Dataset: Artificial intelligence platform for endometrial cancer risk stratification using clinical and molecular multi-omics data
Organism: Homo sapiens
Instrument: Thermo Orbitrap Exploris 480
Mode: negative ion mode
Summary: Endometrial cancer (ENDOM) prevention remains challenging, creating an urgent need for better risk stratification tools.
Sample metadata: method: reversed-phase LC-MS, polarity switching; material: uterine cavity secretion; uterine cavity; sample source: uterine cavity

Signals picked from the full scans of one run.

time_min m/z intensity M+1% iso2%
8.88 225.070 5.8e5 - -
8.89 529.305 2.3e6 - -
8.89 632.171 2.2e6 50 -
8.89 328.232 1.8e6 - -
8.89 347.259 1.3e6 - -
8.89 635.379 8.1e5 - -
8.89 790.559 8.1e5 - -
8.89 84.028 5.8e5 - -
8.91 491.374 4.6e6 41 -
8.91 441.359 3.5e6 35 -
8.91 800.581 3.0e6 45 -
8.91 985.662 2.4e6 - -
8.91 834.532 2.0e6 50 -
8.91 409.296 1.3e6 - -
8.91 674.218 1.2e6 - -
8.91 453.358 9.5e5 - -
8.91 360.222 9.1e5 - -
8.91 325.274 9.0e5 - -
8.92 485.279 5.8e6 26 -
8.92 842.590 5.0e6 51 -
8.92 437.327 4.8e6 40 -
8.92 742.538 4.1e6 54 -
8.92 768.554 2.3e6 - -
8.92 289.217 9.4e5 - -
8.92 560.332 7.3e5 - -
8.92 468.377 7.1e5 - -
8.93 135.895 1.3e6 - -
8.93 481.257 9.9e5 - -
8.93 158.979 5.3e5 - -
8.94 570.284 4.9e6 34 -
8.94 241.217 4.5e6 18 -
8.94 645.304 2.7e6 - -
8.94 345.221 2.6e6 - -
8.94 461.327 2.5e6 - -
8.94 295.228 2.3e6 - -
8.94 379.051 1.3e6 - -
8.94 514.386 1.3e6 - -
8.94 478.258 1.2e6 - -
8.94 339.200 1.1e6 - -
8.94 630.156 1.0e6 - -
